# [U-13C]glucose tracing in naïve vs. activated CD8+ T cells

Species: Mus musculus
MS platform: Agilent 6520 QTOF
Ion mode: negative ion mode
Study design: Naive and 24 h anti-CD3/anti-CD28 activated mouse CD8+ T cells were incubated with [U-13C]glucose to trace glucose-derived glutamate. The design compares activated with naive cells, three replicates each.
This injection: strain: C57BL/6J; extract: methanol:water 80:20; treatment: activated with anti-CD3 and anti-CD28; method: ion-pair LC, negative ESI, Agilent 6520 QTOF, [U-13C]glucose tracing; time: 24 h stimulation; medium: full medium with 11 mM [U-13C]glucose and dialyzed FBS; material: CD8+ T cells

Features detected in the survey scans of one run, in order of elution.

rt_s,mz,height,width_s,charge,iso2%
221,293.005,1.4e3,3,-,-
221,191.015,1.4e3,4,-,-
221,105.034,1.2e3,4,-,-
222,349.015,2.6e3,8,1,-
222,463.025,2.2e3,19,-,-
222,563.030,1.8e3,18,-,-
222,475.020,1.7e3,16,-,-
222,551.031,1.7e3,32,-,-
222,415.018,1.7e3,6,-,-
222,251.008,1.6e3,8,-,-
222,503.025,1.5e3,11,-,-
222,265.008,1.4e3,2,-,-
222,399.017,2.9e3,37,-,-
222,367.011,2.5e3,33,-,-
222,449.017,2.2e3,2,-,-
222,423.017,2.1e3,27,-,-
222,327.008,2.0e3,10,-,-
222,383.017,1.8e3,28,-,-
222,295.020,1.8e3,2,-,-
222,523.025,1.5e3,4,-,-
222,631.005,1.3e3,4,-,-
222,417.015,2.3e3,33,-,-
222,393.016,1.9e3,10,-,-
222,365.021,1.7e3,2,-,-
222,581.011,1.6e3,35,-,-
222,425.017,1.6e3,25,-,-
222,257.008,1.6e3,2,-,-
222,511.028,1.3e3,2,-,-
222,595.028,1.3e3,9,-,-
222,117.008,3.7e3,16,-,-
222,369.014,2.1e3,19,-,-
222,439.020,1.8e3,20,-,-
222,459.025,1.7e3,26,-,-
222,453.019,1.6e3,17,-,-
222,275.004,1.5e3,2,-,-
222,293.011,1.4e3,7,-,-
222,559.036,1.3e3,24,-,-
222,547.034,1.3e3,18,-,-
223,379.011,2.0e3,30,-,-
223,409.016,1.8e3,4,-,-
223,131.037,1.8e3,9,-,-
223,527.032,1.7e3,12,-,-
223,567.029,1.2e3,24,-,-
223,263.013,1.8e3,4,-,-
223,315.007,1.7e3,5,-,-
223,475.027,1.5e3,4,-,-
223,493.028,1.4e3,5,-,-
223,203.001,2.5e3,8,-,-
223,333.014,1.9e3,16,-,-
223,509.029,1.5e3,6,-,-
223,541.032,1.4e3,18,-,-
223,261.018,1.2e3,3,-,-
223,613.030,1.2e3,7,-,-
223,381.018,3.0e3,17,-,-
223,445.028,1.7e3,4,-,-
223,415.024,1.6e3,2,-,-
223,479.025,1.5e3,11,-,-
223,461.025,1.5e3,4,-,-
223,491.020,1.4e3,3,-,-
223,539.029,1.4e3,16,-,-
223,525.026,1.3e3,3,-,-
223,557.029,1.3e3,18,-,-
223,501.030,1.3e3,6,-,-
223,191.010,1.2e3,3,-,-
223,589.033,1.2e3,5,-,-
224,361.011,2.1e3,15,-,-
224,225.004,1.8e3,15,-,-
224,353.013,1.7e3,7,-,-
224,180.998,1.7e3,3,-,-
224,244.997,3.3e3,4,-,-
224,481.017,2.1e3,7,-,-
224,469.025,2.0e3,16,-,-
224,265.002,1.8e3,1,-,-
224,279.061,1.7e3,5,-,-
224,365.018,1.6e3,23,-,-
224,254.084,1.5e3,3,-,-
224,229.005,1.3e3,6,-,-
224,457.021,1.8e3,12,-,-
224,509.028,1.5e3,19,-,-
224,371.018,1.4e3,4,-,-
224,583.036,1.2e3,2,-,-
224,355.016,2.3e3,3,-,-
224,545.028,1.7e3,24,-,-
224,397.017,1.6e3,6,-,-
224,193.002,1.6e3,2,-,-
224,243.000,1.2e3,9,-,-
225,89.005,3.0e3,23,-,-
225,131.039,1.9e3,1,-,-
225,321.013,1.6e3,8,-,-
225,213.002,1.3e3,3,-,-
225,573.033,1.2e3,25,-,-
225,561.032,1.2e3,11,-,-
225,463.030,1.8e3,2,-,-
225,521.032,1.3e3,2,-,-
225,547.029,1.3e3,19,-,-
225,441.023,1.7e3,2,-,-
225,409.018,1.7e3,6,-,-
225,207.006,1.7e3,9,-,-
225,465.026,1.5e3,8,-,-
225,453.021,1.5e3,8,-,-
225,475.022,1.4e3,3,-,-
225,319.134,1.3e3,8,-,-
225,205.011,1.3e3,3,-,-
225,627.037,1.3e3,18,-,-
225,114.995,3.4e3,15,-,-
225,273.017,1.7e3,2,-,-
225,283.010,1.6e3,11,-,-
225,429.015,1.5e3,2,-,-
226,375.012,2.0e3,11,-,-
226,281.012,1.9e3,8,-,-
226,360.159,1.8e3,4,-,-
226,307.008,2.0e3,15,-,-
226,275.005,1.4e3,1,-,-
226,511.029,1.4e3,6,-,-
226,463.023,2.0e3,6,-,-
226,210.995,1.6e3,5,-,-
226,535.026,1.3e3,5,-,-
226,515.030,1.2e3,5,-,-
226,185.008,3.2e3,20,-,-
226,254.083,2.2e3,9,-,-
226,393.015,2.0e3,10,-,-
226,244.102,1.6e3,10,-,-
226,595.033,1.4e3,5,-,-
226,421.024,1.4e3,3,-,-
227,483.025,1.8e3,35,-,-
227,473.022,1.7e3,6,-,-
227,403.013,1.4e3,2,-,-
227,525.028,1.4e3,5,-,-
227,517.025,1.3e3,19,-,-
227,189.042,1.3e3,2,-,-
227,258.084,1.2e3,5,-,-
227,277.004,2.2e3,5,-,-
227,248.997,2.0e3,2,-,-
227,374.133,1.4e3,10,-,-
227,529.022,1.3e3,1,-,-
227,481.019,2.1e3,6,-,-
227,453.018,1.6e3,2,-,-
227,491.027,1.5e3,7,-,-
227,533.029,1.2e3,2,-,-
227,153.002,3.5e3,11,-,-
227,69.998,2.1e3,26,-,-
227,220.997,1.5e3,4,-,-
227,523.031,1.3e3,4,-,-
228,301.010,1.7e3,2,-,-
228,349.016,2.6e3,12,-,-
228,429.020,1.5e3,11,-,-
228,493.021,1.4e3,7,-,-
228,549.026,1.4e3,32,-,-
228,543.029,1.2e3,11,-,-
228,397.010,1.7e3,1,-,-
228,483.020,1.3e3,3,-,-
228,569.036,1.2e3,10,-,-
228,331.014,2.5e3,2,-,-
229,194.995,3.0e3,4,-,-
229,263.013,1.5e3,3,-,-
229,221.002,1.3e3,6,-,-
229,569.032,1.2e3,13,-,-
229,449.019,2.2e3,22,-,-
229,305.012,1.8e3,2,-,-
229,315.008,1.6e3,13,-,-
229,307.005,1.6e3,2,-,-
229,537.027,1.5e3,36,-,-
229,237.002,1.5e3,3,-,-
229,521.025,1.3e3,4,-,-
229,275.003,1.3e3,7,-,-
229,355.017,2.2e3,15,-,-
229,329.008,1.4e3,2,-,-
230,164.014,1.8e3,12,-,-
230,401.013,1.7e3,2,-,-
230,475.027,1.3e3,5,-,-
230,172.043,2.5e3,22,-,-
230,331.018,2.1e3,14,-,-
230,341.007,2.0e3,2,-,-
230,519.029,1.5e3,19,-,-
230,631.017,1.2e3,9,-,-
230,271.010,1.2e3,2,-,-
230,253.001,1.8e3,2,-,-
230,441.020,1.7e3,2,-,-
230,433.021,1.7e3,12,-,-
230,301.015,1.5e3,1,-,-
230,347.013,1.6e3,9,-,-
230,465.025,1.4e3,8,-,-
230,173.032,1.4e3,3,-,-
230,507.020,1.3e3,3,-,-
230,103.003,2.8e3,9,-,-
230,299.019,2.6e3,12,-,-
230,295.012,1.5e3,2,-,-
230,421.024,1.2e3,4,-,-
230,175.018,1.2e3,2,-,-
231,194.993,3.0e3,7,-,-
231,337.011,1.8e3,1,-,-
231,247.004,1.6e3,8,-,-
231,180.998,1.6e3,3,-,-
231,311.015,1.9e3,8,-,-
231,415.019,1.6e3,11,-,-
231,467.014,1.5e3,3,-,-
231,389.016,1.4e3,1,-,-
231,213.006,1.3e3,3,-,-
231,555.031,1.3e3,18,-,-
231,182.997,1.3e3,6,-,-
